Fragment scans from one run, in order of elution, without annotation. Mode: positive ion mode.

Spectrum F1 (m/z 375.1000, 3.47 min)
• 109.0345 -> 26
• 109.0883 -> 33
• 130.0462 -> 25
• 185.0520 -> 23
• 212.1257 -> 55
• 221.0855 -> 24
• 222.1571 -> 26
• 236.2005 -> 28
• 236.2120 -> 23
• 240.0937 -> 37
• 254.2102 -> 100
• 266.1190 -> 31
• 272.2242 -> 40
• 333.1326 -> 31

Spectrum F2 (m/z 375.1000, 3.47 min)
• 95.0501 -> 49
• 100.1102 -> 50
• 120.0828 -> 39
• 246.1001 -> 32
• 254.2081 -> 100
• 254.2240 -> 81
• 259.0851 -> 39
• 272.2195 -> 64
• 272.2328 -> 70
• 284.0917 -> 75
• 285.1031 -> 34
• 294.0397 -> 33
• 314.2019 -> 57
• 358.2225 -> 40

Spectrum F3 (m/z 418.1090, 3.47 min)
• 111.0481 -> 5
• 130.0559 -> 8
• 168.1434 -> 6
• 191.0712 -> 100
• 192.0765 -> 13
• 208.0593 -> 8
• 208.1336 -> 8
• 219.1176 -> 4
• 223.0721 -> 4
• 247.0183 -> 5
• 252.0450 -> 4
• 319.1596 -> 6
• 346.2066 -> 5
• 360.1526 -> 5

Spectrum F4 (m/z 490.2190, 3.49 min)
• 201.0943 -> 14
• 229.1223 -> 20
• 230.1127 -> 29
• 294.1875 -> 12
• 306.1269 -> 13
• 310.1779 -> 15
• 312.1941 -> 100
• 313.1962 -> 15
• 318.0462 -> 12
• 319.1859 -> 12
• 357.7056 -> 28
• 406.2155 -> 20
• 447.2242 -> 22
• 473.1665 -> 13

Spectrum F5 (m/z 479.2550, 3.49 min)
• 114.0981 -> 47
• 115.0920 -> 36
• 120.0808 -> 54
• 172.0712 -> 46
• 178.1272 -> 47
• 230.1285 -> 48
• 251.8797 -> 39
• 318.0154 -> 44
• 341.2700 -> 45
• 375.2350 -> 36
• 407.2762 -> 45
• 461.2608 -> 61
• 461.2751 -> 100
• 462.2522 -> 43

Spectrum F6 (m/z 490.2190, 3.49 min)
• 154.0571 -> 9
• 186.0943 -> 9
• 201.0956 -> 8
• 230.1175 -> 27
• 294.1797 -> 9
• 294.1935 -> 18
• 312.1958 -> 100
• 313.1932 -> 9
• 313.2067 -> 13
• 324.1020 -> 9
• 362.1383 -> 14
• 388.2385 -> 9
• 424.1910 -> 9
• 454.1781 -> 9

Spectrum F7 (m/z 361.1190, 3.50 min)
• 111.0588 -> 74
• 144.0480 -> 35
• 144.0758 -> 67
• 167.0376 -> 32
• 205.0831 -> 30
• 210.0571 -> 47
• 231.0901 -> 30
• 252.0099 -> 31
• 256.0752 -> 37
• 261.1276 -> 92
• 303.1390 -> 53
• 325.1746 -> 31
• 326.1812 -> 100
• 344.1869 -> 34

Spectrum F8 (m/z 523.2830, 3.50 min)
• 110.0776 -> 47
• 166.1480 -> 56
• 172.0741 -> 97
• 183.0824 -> 46
• 210.1177 -> 47
• 229.0891 -> 44
• 249.0569 -> 60
• 272.1208 -> 100
• 347.1236 -> 53
• 353.1534 -> 52
• 378.2381 -> 76
• 443.1731 -> 47
• 453.6602 -> 45
• 481.2669 -> 52

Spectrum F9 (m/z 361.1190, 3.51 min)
• 95.0613 -> 34
• 130.0937 -> 34
• 154.0674 -> 32
• 195.1158 -> 30
• 208.1349 -> 36
• 213.0675 -> 43
• 219.0647 -> 50
• 225.0955 -> 36
• 227.0880 -> 36
• 261.0540 -> 37
• 261.1305 -> 100
• 283.0722 -> 52
• 303.1487 -> 34
• 326.1972 -> 86

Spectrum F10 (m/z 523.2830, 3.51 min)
• 130.0555 -> 89
• 165.1016 -> 91
• 295.1294 -> 63
• 345.1691 -> 53
• 357.1695 -> 45
• 361.0756 -> 42
• 380.2367 -> 42
• 403.0999 -> 46
• 409.0673 -> 41
• 441.1435 -> 53
• 446.1421 -> 51
• 460.2632 -> 62
• 493.2237 -> 100
• 506.1440 -> 43

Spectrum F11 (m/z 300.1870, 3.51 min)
• 95.0873 -> 14
• 100.1135 -> 17
• 105.0706 -> 86
• 119.0880 -> 14
• 121.1024 -> 15
• 123.0798 -> 14
• 133.0667 -> 100
• 138.1278 -> 16
• 147.0901 -> 16
• 148.0206 -> 13
• 156.1410 -> 14
• 164.1078 -> 21
• 165.0969 -> 16
• 266.0670 -> 16

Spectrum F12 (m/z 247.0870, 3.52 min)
• 85.0245 -> 17
• 85.0316 -> 14
• 106.0666 -> 6
• 113.0227 -> 100
• 125.9862 -> 6
• 147.0909 -> 7
• 148.0762 -> 12
• 151.0660 -> 11
• 163.0399 -> 10
• 166.0873 -> 49
• 166.1234 -> 9
• 171.0632 -> 9
• 191.0547 -> 6
• 219.0561 -> 11

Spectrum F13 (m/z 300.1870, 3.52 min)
• 93.0718 -> 11
• 105.0709 -> 91
• 120.1008 -> 11
• 133.0668 -> 100
• 134.0698 -> 9
• 148.0187 -> 13
• 150.0464 -> 9
• 154.1209 -> 10
• 156.1461 -> 16
• 164.1077 -> 11
• 166.1261 -> 11
• 167.9954 -> 10
• 184.1341 -> 10
• 199.0414 -> 11

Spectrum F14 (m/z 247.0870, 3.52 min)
• 83.0859 -> 6
• 85.0272 -> 13
• 85.0349 -> 6
• 113.0226 -> 100
• 128.0729 -> 7
• 130.0677 -> 6
• 132.9798 -> 5
• 163.0358 -> 8
• 166.0858 -> 43
• 166.0917 -> 15
• 171.1245 -> 7
• 191.0636 -> 14
• 218.0431 -> 8
• 219.0452 -> 8

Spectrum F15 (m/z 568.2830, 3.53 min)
• 86.0997 -> 16
• 110.0698 -> 15
• 110.0769 -> 11
• 143.1180 -> 8
• 156.0781 -> 100
• 251.1516 -> 8
• 269.1501 -> 11
• 269.1617 -> 42
• 270.1705 -> 10
• 272.1643 -> 24
• 291.1001 -> 7
• 300.1556 -> 65
• 488.3101 -> 7
• 568.2833 -> 20

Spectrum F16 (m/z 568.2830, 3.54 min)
• 86.0953 -> 17
• 86.1033 -> 9
• 110.0719 -> 9
• 110.0793 -> 7
• 156.0772 -> 100
• 160.0191 -> 5
• 269.1617 -> 41
• 272.1641 -> 6
• 300.1589 -> 41
• 301.1614 -> 12
• 371.0539 -> 9
• 439.1758 -> 6
• 444.2122 -> 5
• 568.2817 -> 14

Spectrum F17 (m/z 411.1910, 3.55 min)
• 100.1208 -> 100
• 111.0433 -> 72
• 127.0522 -> 51
• 131.0928 -> 71
• 133.0846 -> 46
• 171.0770 -> 49
• 184.0740 -> 47
• 192.0251 -> 59
• 203.0534 -> 67
• 222.0842 -> 51
• 225.0551 -> 45
• 231.0794 -> 52
• 250.0686 -> 46
• 394.2253 -> 51

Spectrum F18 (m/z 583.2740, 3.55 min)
• 120.0449 -> 55
• 175.1175 -> 52
• 193.0306 -> 90
• 204.0923 -> 96
• 311.1110 -> 75
• 355.1349 -> 84
• 398.1245 -> 48
• 418.0995 -> 100
• 432.1111 -> 52
• 460.0449 -> 52
• 462.1506 -> 62
• 512.2779 -> 70
• 523.2407 -> 53
• 567.3124 -> 49

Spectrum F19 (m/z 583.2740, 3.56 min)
• 207.1117 -> 100
• 283.0306 -> 51
• 383.1398 -> 61
• 383.1945 -> 52
• 412.3925 -> 46
• 429.1246 -> 47
• 446.6572 -> 53
• 458.1792 -> 52
• 458.2589 -> 59
• 484.3513 -> 61
• 486.2309 -> 53
• 519.2126 -> 52
• 565.2081 -> 69
• 565.2577 -> 53

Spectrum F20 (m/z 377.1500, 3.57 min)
• 127.0696 -> 41
• 147.0812 -> 41
• 179.1522 -> 41
• 241.0349 -> 47
• 246.1120 -> 100
• 247.1745 -> 54
• 251.1972 -> 68
• 258.1104 -> 48
• 267.0529 -> 41
• 272.1626 -> 46
• 296.1652 -> 53
• 300.1209 -> 53
• 333.1589 -> 42
• 338.1639 -> 47

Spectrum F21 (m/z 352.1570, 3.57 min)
• 94.0768 -> 6
• 109.1054 -> 6
• 121.0407 -> 9
• 135.0882 -> 8
• 191.0798 -> 8
• 220.1450 -> 100
• 221.1476 -> 16
• 236.0757 -> 6
• 240.1643 -> 9
• 252.0757 -> 6
• 267.0826 -> 6
• 278.1718 -> 12
• 288.1320 -> 7
• 293.1650 -> 9

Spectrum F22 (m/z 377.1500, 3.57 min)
• 101.1206 -> 46
• 103.0497 -> 40
• 120.0823 -> 53
• 126.0649 -> 45
• 158.0939 -> 37
• 179.0755 -> 61
• 202.0614 -> 70
• 236.1536 -> 100
• 247.1561 -> 48
• 272.1409 -> 49
• 281.1541 -> 47
• 289.1302 -> 60
• 300.1187 -> 43
• 306.0602 -> 39

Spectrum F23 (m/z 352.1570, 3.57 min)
• 91.0529 -> 12
• 121.0417 -> 12
• 138.0741 -> 15
• 158.1019 -> 22
• 163.0832 -> 15
• 203.1238 -> 60
• 219.1200 -> 17
• 220.1438 -> 100
• 220.1603 -> 28
• 238.0847 -> 18
• 252.1629 -> 12
• 253.0784 -> 14
• 275.1502 -> 15
• 293.1830 -> 18

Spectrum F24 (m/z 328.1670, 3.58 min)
• 116.1123 -> 22
• 171.0825 -> 46
• 172.0669 -> 20
• 172.0758 -> 22
• 172.0839 -> 30
• 173.0352 -> 20
• 174.0910 -> 19
• 179.1096 -> 19
• 200.1157 -> 31
• 210.0952 -> 22
• 228.1036 -> 53
• 246.1155 -> 100
• 264.1810 -> 20
• 274.1633 -> 22

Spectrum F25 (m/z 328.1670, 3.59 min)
• 134.0633 -> 22
• 137.1071 -> 36
• 163.1123 -> 20
• 165.0767 -> 22
• 171.0764 -> 24
• 171.0861 -> 20
• 172.0711 -> 26
• 172.0776 -> 67
• 183.1278 -> 22
• 186.0985 -> 20
• 228.1022 -> 100
• 246.1121 -> 75
• 269.1344 -> 26
• 310.1814 -> 31

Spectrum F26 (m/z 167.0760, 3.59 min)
• 71.0172 -> 6
• 79.0538 -> 10
• 84.9606 -> 100
• 91.0534 -> 18
• 93.0722 -> 6
• 122.0969 -> 9
• 124.1015 -> 35
• 127.0070 -> 7
• 127.0555 -> 26
• 137.1081 -> 12
• 139.0539 -> 9
• 140.0451 -> 39
• 140.0542 -> 10
• 167.0773 -> 10

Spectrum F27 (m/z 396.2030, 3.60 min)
• 105.0657 -> 41
• 110.0760 -> 42
• 130.0822 -> 55
• 131.0859 -> 39
• 233.0552 -> 77
• 234.1542 -> 52
• 250.0738 -> 100
• 251.0723 -> 71
• 272.1883 -> 82
• 309.2487 -> 40
• 332.2392 -> 46
• 379.1795 -> 46
• 379.2453 -> 69
• 380.1784 -> 42

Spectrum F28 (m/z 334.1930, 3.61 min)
• 85.0703 -> 6
• 97.1006 -> 8
• 120.0500 -> 11
• 125.0956 -> 11
• 131.0928 -> 6
• 172.0723 -> 8
• 187.0786 -> 9
• 199.0702 -> 7
• 206.1207 -> 7
• 215.1293 -> 100
• 216.1373 -> 6
• 229.0771 -> 6
• 234.1142 -> 6
• 252.0871 -> 8

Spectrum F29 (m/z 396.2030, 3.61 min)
• 107.0571 -> 48
• 120.0845 -> 44
• 121.0980 -> 44
• 145.0541 -> 67
• 167.0868 -> 46
• 197.0576 -> 48
• 239.1636 -> 48
• 240.0734 -> 49
• 268.1167 -> 68
• 278.0695 -> 100
• 320.1982 -> 55
• 350.1281 -> 83
• 379.1833 -> 47
• 379.2066 -> 60

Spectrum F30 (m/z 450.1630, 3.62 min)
• 85.0336 -> 5
• 91.0596 -> 6
• 104.1082 -> 36
• 137.0589 -> 6
• 189.1065 -> 6
• 211.0988 -> 9
• 267.1247 -> 16
• 271.0934 -> 5
• 287.1872 -> 5
• 319.1339 -> 5
• 391.1128 -> 100
• 406.2377 -> 8
• 414.2718 -> 6
• 432.0460 -> 5

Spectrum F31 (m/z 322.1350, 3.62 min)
• 114.0907 -> 17
• 165.0674 -> 18
• 167.0856 -> 100
• 179.0414 -> 17
• 201.0943 -> 28
• 211.0743 -> 25
• 211.0871 -> 17
• 223.0737 -> 16
• 229.0895 -> 53
• 276.1193 -> 24
• 286.0366 -> 17
• 287.1609 -> 20
• 305.1657 -> 22
• 305.1780 -> 47

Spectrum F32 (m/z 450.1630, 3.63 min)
• 104.1087 -> 55
• 108.0451 -> 6
• 148.0979 -> 6
• 194.0881 -> 5
• 224.0736 -> 5
• 245.1379 -> 7
• 267.1118 -> 9
• 267.1245 -> 12
• 308.7043 -> 5
• 327.1916 -> 5
• 347.0905 -> 7
• 391.1150 -> 100
• 392.1156 -> 21
• 406.2360 -> 6

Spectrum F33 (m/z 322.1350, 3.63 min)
• 98.0966 -> 18
• 107.0491 -> 18
• 135.0840 -> 16
• 167.0864 -> 100
• 182.0774 -> 36
• 188.0376 -> 19
• 209.1615 -> 23
• 211.0754 -> 45
• 229.0850 -> 69
• 249.1355 -> 17
• 276.0529 -> 42
• 287.1695 -> 23
• 305.1753 -> 60
• 305.1851 -> 30

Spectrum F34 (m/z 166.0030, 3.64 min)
• 65.0381 -> 7
• 77.0425 -> 12
• 80.0512 -> 10
• 84.9380 -> 8
• 84.9605 -> 100
• 93.0632 -> 12
• 103.0617 -> 7
• 109.0519 -> 18
• 120.0830 -> 12
• 122.0659 -> 8
• 131.0540 -> 10
• 140.0525 -> 10
• 140.0616 -> 16
• 152.0651 -> 9

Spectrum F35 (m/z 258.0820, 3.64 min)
• 135.0767 -> 100
• 135.0851 -> 95
• 136.0797 -> 24
• 136.0856 -> 44
• 140.1066 -> 17
• 141.0980 -> 16
• 156.0495 -> 16
• 158.0655 -> 24
• 177.0671 -> 31
• 196.1799 -> 21
• 210.0942 -> 19
• 212.1063 -> 74
• 212.1174 -> 36
• 216.0702 -> 19

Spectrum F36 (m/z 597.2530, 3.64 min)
• 205.0598 -> 65
• 210.1969 -> 48
• 217.1314 -> 43
• 230.1267 -> 46
• 284.1272 -> 47
• 340.0163 -> 100
• 358.1609 -> 52
• 368.1261 -> 48
• 446.6801 -> 43
• 465.1947 -> 42
• 499.2242 -> 40
• 517.1795 -> 83
• 517.2499 -> 53
• 579.1447 -> 49

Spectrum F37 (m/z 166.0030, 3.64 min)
• 67.0542 -> 9
• 77.0404 -> 18
• 84.9609 -> 100
• 91.0584 -> 11
• 105.0768 -> 9
• 109.0513 -> 45
• 124.0727 -> 14
• 124.1054 -> 15
• 136.0776 -> 8
• 140.0502 -> 8
• 140.0570 -> 7
• 149.0510 -> 13
• 150.1243 -> 7
• 152.0695 -> 8

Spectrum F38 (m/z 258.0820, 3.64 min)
• 94.0663 -> 7
• 95.0844 -> 9
• 125.0706 -> 6
• 135.0805 -> 100
• 135.0892 -> 20
• 136.0840 -> 10
• 156.0517 -> 7
• 185.0685 -> 6
• 196.0882 -> 8
• 198.0912 -> 5
• 205.0697 -> 7
• 212.1075 -> 41
• 213.1069 -> 6
• 241.0914 -> 9

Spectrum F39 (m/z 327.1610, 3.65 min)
• 98.0996 -> 17
• 135.0585 -> 48
• 171.0808 -> 32
• 171.0928 -> 18
• 172.0761 -> 21
• 172.0837 -> 32
• 199.0940 -> 55
• 228.1040 -> 29
• 246.1082 -> 28
• 246.1168 -> 40
• 273.1606 -> 100
• 274.1670 -> 17
• 291.1676 -> 17
• 309.1813 -> 64

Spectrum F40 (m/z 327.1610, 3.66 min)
• 117.0557 -> 24
• 121.0618 -> 31
• 135.0527 -> 36
• 170.1236 -> 26
• 198.0915 -> 57
• 199.0949 -> 48
• 227.0906 -> 33
• 228.1030 -> 76
• 236.1314 -> 28
• 246.1156 -> 66
• 273.1581 -> 100
• 274.1675 -> 29
• 291.1697 -> 30
• 309.1835 -> 44

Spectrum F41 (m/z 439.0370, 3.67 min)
• 146.0661 -> 41
• 156.0802 -> 35
• 191.0754 -> 28
• 207.0684 -> 25
• 288.1465 -> 29
• 292.1597 -> 33
• 296.1670 -> 25
• 322.2397 -> 32
• 322.2547 -> 100
• 340.1898 -> 25
• 340.2603 -> 94
• 398.1380 -> 26
• 407.1346 -> 25
• 421.1133 -> 27

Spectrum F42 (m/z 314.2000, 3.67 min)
• 55.0560 -> 7
• 107.0521 -> 10
• 112.1124 -> 100
• 113.1174 -> 37
• 154.1049 -> 6
• 166.0595 -> 8
• 222.1702 -> 7
• 232.0660 -> 11
• 232.0928 -> 6
• 258.0135 -> 8
• 269.0585 -> 9
• 273.0381 -> 8
• 286.1201 -> 7
• 296.1791 -> 7

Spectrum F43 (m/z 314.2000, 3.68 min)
• 84.0461 -> 10
• 84.0930 -> 10
• 100.1149 -> 8
• 112.1099 -> 100
• 112.1169 -> 63
• 113.1157 -> 11
• 128.0741 -> 8
• 147.0419 -> 10
• 191.0362 -> 6
• 198.0640 -> 9
• 213.0338 -> 9
• 216.0998 -> 6
• 231.9869 -> 6
• 269.0023 -> 13

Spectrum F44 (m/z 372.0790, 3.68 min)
• 91.0534 -> 71
• 91.0592 -> 42
• 92.0586 -> 7
• 110.0999 -> 4
• 119.0505 -> 33
• 135.0456 -> 15
• 136.0814 -> 4
• 145.0304 -> 5
• 146.0572 -> 6
• 146.0660 -> 5
• 147.0441 -> 100
• 148.0470 -> 8
• 164.0716 -> 18
• 173.0207 -> 7

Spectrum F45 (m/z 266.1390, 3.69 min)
• 107.0734 -> 22
• 120.0849 -> 22
• 121.0855 -> 16
• 123.0704 -> 48
• 132.0832 -> 18
• 146.1066 -> 23
• 149.0244 -> 78
• 149.0357 -> 31
• 150.0258 -> 16
• 190.1445 -> 16
• 207.0898 -> 17
• 230.1556 -> 85
• 248.1618 -> 100
• 249.1665 -> 17

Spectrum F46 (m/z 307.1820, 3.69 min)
• 120.0842 -> 3
• 130.0640 -> 3
• 138.0898 -> 4
• 148.0771 -> 100
• 149.0812 -> 5
• 152.0114 -> 3
• 152.0199 -> 6
• 153.0356 -> 4
• 154.0315 -> 22
• 208.1126 -> 3
• 222.0880 -> 4
• 235.1806 -> 3
• 244.1402 -> 4
• 247.1836 -> 53

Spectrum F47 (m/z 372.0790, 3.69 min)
• 91.0553 -> 100
• 92.0576 -> 4
• 103.0517 -> 4
• 115.0950 -> 4
• 118.0658 -> 4
• 118.0743 -> 4
• 119.0509 -> 24
• 121.0637 -> 6
• 135.0453 -> 13
• 135.0520 -> 3
• 147.0462 -> 84
• 148.0445 -> 4
• 148.0514 -> 3
• 164.0704 -> 23

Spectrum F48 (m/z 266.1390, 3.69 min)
• 94.0747 -> 24
• 107.0732 -> 20
• 120.0814 -> 14
• 122.0591 -> 23
• 123.0671 -> 93
• 124.0732 -> 13
• 126.0561 -> 14
• 146.0987 -> 29
• 149.0280 -> 47
• 221.0957 -> 13
• 230.1509 -> 34
• 231.1544 -> 14
• 248.1627 -> 100
• 249.1680 -> 15

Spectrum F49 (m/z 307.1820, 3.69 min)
• 116.0655 -> 7
• 123.0971 -> 5
• 127.0765 -> 5
• 148.0756 -> 100
• 149.0777 -> 13
• 152.0181 -> 6
• 154.0318 -> 24
• 189.1167 -> 5
• 208.0990 -> 5
• 231.0352 -> 6
• 235.1798 -> 5
• 247.1790 -> 70
• 248.1896 -> 20
• 280.0551 -> 5

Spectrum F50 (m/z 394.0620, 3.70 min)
• 136.0740 -> 93
• 138.0570 -> 64
• 146.1006 -> 67
• 166.0626 -> 41
• 220.1031 -> 39
• 225.0708 -> 39
• 230.0762 -> 37
• 255.0976 -> 39
• 278.0671 -> 100
• 278.1066 -> 59
• 296.1126 -> 40
• 349.0676 -> 70
• 377.1659 -> 39
• 388.1838 -> 50

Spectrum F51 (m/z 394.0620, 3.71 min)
• 67.0605 -> 60
• 86.0972 -> 74
• 136.0865 -> 71
• 146.0465 -> 60
• 149.1149 -> 100
• 161.0777 -> 91
• 221.0948 -> 72
• 238.1256 -> 59
• 260.0916 -> 60
• 266.1823 -> 69
• 281.0487 -> 76
• 294.1428 -> 73
• 349.2285 -> 66
• 377.0714 -> 86

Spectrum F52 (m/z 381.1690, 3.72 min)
• 121.0329 -> 8
• 126.0649 -> 5
• 167.0749 -> 5
• 193.1387 -> 6
• 208.1316 -> 12
• 266.1567 -> 6
• 267.1685 -> 100
• 268.1762 -> 8
• 300.1448 -> 5
• 320.1451 -> 5
• 322.2028 -> 4
• 335.1152 -> 5
• 336.1468 -> 4
• 364.1767 -> 5

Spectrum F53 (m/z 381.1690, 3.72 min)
• 96.0834 -> 7
• 98.1000 -> 9
• 112.1161 -> 9
• 121.0298 -> 7
• 126.0556 -> 11
• 191.1072 -> 7
• 205.0846 -> 8
• 252.1629 -> 7
• 262.1906 -> 8
• 267.1703 -> 100
• 267.1798 -> 31
• 268.1717 -> 20
• 317.7982 -> 9
• 364.1847 -> 7

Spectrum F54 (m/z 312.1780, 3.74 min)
• 83.0949 -> 10
• 93.0771 -> 17
• 103.0450 -> 10
• 121.1045 -> 9
• 131.0829 -> 11
• 131.0971 -> 8
• 179.0550 -> 8
• 189.0816 -> 8
• 213.0504 -> 9
• 214.1218 -> 53
• 215.1279 -> 12
• 226.0040 -> 8
• 230.0815 -> 100
• 294.2344 -> 11

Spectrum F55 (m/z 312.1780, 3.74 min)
• 104.1068 -> 29
• 105.0773 -> 15
• 107.0453 -> 17
• 112.1102 -> 24
• 123.0399 -> 15
• 131.0831 -> 18
• 157.0963 -> 15
• 212.0706 -> 27
• 214.1211 -> 39
• 230.0760 -> 40
• 230.0835 -> 100
• 230.0944 -> 67
• 295.0350 -> 14
• 295.0429 -> 42

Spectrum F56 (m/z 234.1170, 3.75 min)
• 79.0551 -> 10
• 81.0657 -> 12
• 81.0711 -> 18
• 81.0764 -> 23
• 81.0808 -> 15
• 107.0498 -> 12
• 136.0507 -> 16
• 137.0615 -> 28
• 146.1077 -> 19
• 149.0605 -> 100
• 153.0611 -> 11
• 159.1146 -> 14
• 171.0028 -> 16
• 189.0187 -> 39

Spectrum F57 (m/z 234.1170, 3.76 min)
• 79.0521 -> 12
• 79.0566 -> 10
• 81.0718 -> 23
• 105.0397 -> 10
• 107.0460 -> 11
• 108.0791 -> 18
• 117.0767 -> 9
• 142.0686 -> 11
• 146.0960 -> 10
• 149.0595 -> 100
• 149.0672 -> 31
• 153.0664 -> 19
• 206.0925 -> 11
• 216.1828 -> 18

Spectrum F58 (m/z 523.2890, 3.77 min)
• 104.1010 -> 19
• 104.1068 -> 22
• 136.0787 -> 12
• 173.0225 -> 11
• 184.0830 -> 17
• 340.2497 -> 49
• 341.2460 -> 11
• 341.2609 -> 11
• 399.1797 -> 9
• 442.2519 -> 12
• 464.2405 -> 100
• 480.0603 -> 9
• 480.1520 -> 9
• 505.3041 -> 12

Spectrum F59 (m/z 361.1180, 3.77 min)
• 137.0351 -> 32
• 156.0977 -> 22
• 165.0681 -> 37
• 173.0791 -> 23
• 175.0440 -> 26
• 184.0826 -> 34
• 205.1053 -> 23
• 209.0699 -> 26
• 235.1608 -> 53
• 262.1111 -> 28
• 274.0707 -> 50
• 275.1129 -> 31
• 301.1699 -> 35
• 303.1373 -> 100

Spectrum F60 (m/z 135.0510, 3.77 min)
• 77.0383 -> 27
• 77.0436 -> 18
• 79.0566 -> 8
• 80.0519 -> 14
• 91.0459 -> 10
• 91.0548 -> 15
• 105.0683 -> 16
• 105.0741 -> 8
• 107.0516 -> 100
• 108.0539 -> 11
• 115.0534 -> 33
• 119.0400 -> 13
• 119.0466 -> 12
• 133.0564 -> 9

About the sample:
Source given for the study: cover crops
Preparation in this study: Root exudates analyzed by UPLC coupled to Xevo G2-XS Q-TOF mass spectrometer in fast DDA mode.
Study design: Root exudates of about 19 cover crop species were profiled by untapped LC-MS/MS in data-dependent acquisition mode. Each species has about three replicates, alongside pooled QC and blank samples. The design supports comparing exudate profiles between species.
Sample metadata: material: root exudate
Project: CoverCrop RootExudates LCMS/MS DDA
MassIVE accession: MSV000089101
